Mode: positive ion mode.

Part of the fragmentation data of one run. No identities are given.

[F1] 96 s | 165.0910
Ion m/z: 84.960,102.970,109.065,109.101,120.081,120.981,123.081,125.986,137.096,141.979,142.967,142.978,143.997
height: 100,15,4,2,22,3,3,6,5,3,2,4,5

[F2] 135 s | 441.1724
Ion m/z: 50.902,53.027,59.912,70.065,90.977,91.888,94.023,353.352,360.311,441.173
height: 4,4,3,6,11,5,4,5,5,100

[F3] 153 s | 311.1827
Ion m/z: 56.948,59.921,62.067,62.925,72.081,82.886,86.096,90.976,92.116,105.897,130.873,134.937,164.920,181.045,181.877,212.154,248.900,254.871,293.172,311.183
height: 5,5,5,5,6,5,7,7,5,6,5,6,9,6,6,5,15,7,11,100

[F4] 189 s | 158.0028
Ion m/z: 55.935,72.081,72.937,78.997,88.968,90.948,90.977,95.086,97.008,97.065,106.992,107.950,112.076,113.964,125.003,125.961,128.951,131.974,135.946,146.961,153.956,158.003
height: 20,4,5,18,4,7,13,3,44,4,94,6,4,25,100,4,32,12,14,9,5,3

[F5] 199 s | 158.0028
Ion m/z: 55.935,69.070,72.081,72.937,78.997,88.968,90.948,90.977,95.086,97.008,106.992,107.950,112.076,112.112,113.964,125.003,125.962,128.951,131.974,135.946,146.962,153.956
height: 17,3,5,6,19,5,6,17,4,48,91,7,4,3,19,100,5,26,12,16,8,4

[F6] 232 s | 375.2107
Ion m/z: 90.977,91.889,97.065,99.044,107.086,126.148,195.113,217.081,228.810,266.729,270.120,355.263,375.212
height: 5,7,7,12,5,5,5,8,5,5,5,5,100

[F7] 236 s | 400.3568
Ion m/z: 53.000,70.949,71.012,71.086,90.940,103.025,108.093,128.954,147.065,166.861,241.108,349.301,400.357
height: 3,3,3,3,3,3,4,9,4,4,4,4,100

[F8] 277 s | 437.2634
Ion m/z: 66.071,68.040,75.069,97.065,99.044,113.949,136.071,263.757,273.020,388.732,437.264
height: 5,5,6,6,11,6,6,7,7,6,100

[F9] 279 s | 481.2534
Ion m/z: 60.053,64.978,90.977,120.988,182.177,212.156,292.214,435.248,436.252
height: 5,14,9,5,7,6,6,100,36

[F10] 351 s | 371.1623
Ion m/z: 73.047,74.104,85.101,90.977,91.057,91.888,135.140,145.030,158.964,232.889,236.907,282.894,283.916,368.272,371.163
height: 8,4,4,100,6,6,4,5,10,5,9,5,5,6,57

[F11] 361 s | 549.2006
Ion m/z: 64.978,80.948,89.060,90.977,91.888,105.070,123.042,146.115,151.803,152.144,158.964,216.805,226.951,242.278,278.895,331.651,337.704,342.420,345.237,346.240,413.226,513.450
height: 15,3,4,11,5,8,5,4,3,4,7,3,5,3,4,4,4,3,100,21,5,4

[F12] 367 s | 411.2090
Ion m/z: 80.948,86.096,90.977,117.899,119.017,140.069,343.222,344.224,358.988,365.418,381.150,381.292
height: 4,3,11,4,4,7,100,17,4,4,4,4

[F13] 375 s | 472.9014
Ion m/z: 51.014,64.978,88.886,90.977,138.984,142.838,188.009,200.952,355.427,398.716
height: 4,100,4,14,4,4,5,78,4,5

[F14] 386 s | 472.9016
Ion m/z: 54.081,64.978,90.977,91.889,102.088,200.952,226.951
height: 3,100,12,7,5,100,5

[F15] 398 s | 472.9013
Ion m/z: 64.978,90.977,102.878,121.129,124.045,127.059,135.003,137.935,184.890,193.878,200.952,221.912,231.756,243.744,458.822,470.073
height: 100,10,3,3,4,4,5,3,9,3,65,3,3,3,4,4

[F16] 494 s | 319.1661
Ion m/z: 60.021,90.977,101.060,107.060,115.075,166.881,182.894,184.889,184.980,213.114,219.138,238.108,242.782,252.876,279.120,319.166
height: 1,1,1,1,1,1,2,38,1,2,1,1,1,3,2,100

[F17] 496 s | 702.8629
Ion m/z: 90.977,158.964,226.951,227.955,294.938,362.926,430.916
height: 75,77,100,4,4,12,2

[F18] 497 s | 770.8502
Ion m/z: 90.977,129.984,158.964,226.951,294.939,304.145,362.926,430.915,472.333,495.922,502.061
height: 45,2,55,100,3,2,12,3,3,2,2

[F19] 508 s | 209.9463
Ion m/z: 64.016,80.948,84.960,85.963,86.956,86.964,88.953,102.970,105.034,117.960,125.986,126.990,128.019,143.997,145.000,146.030,147.031,147.990,149.060,151.039,151.112,164.040
height: 13,21,100,12,13,11,15,10,12,8,15,16,10,13,13,52,10,8,20,6,7,6
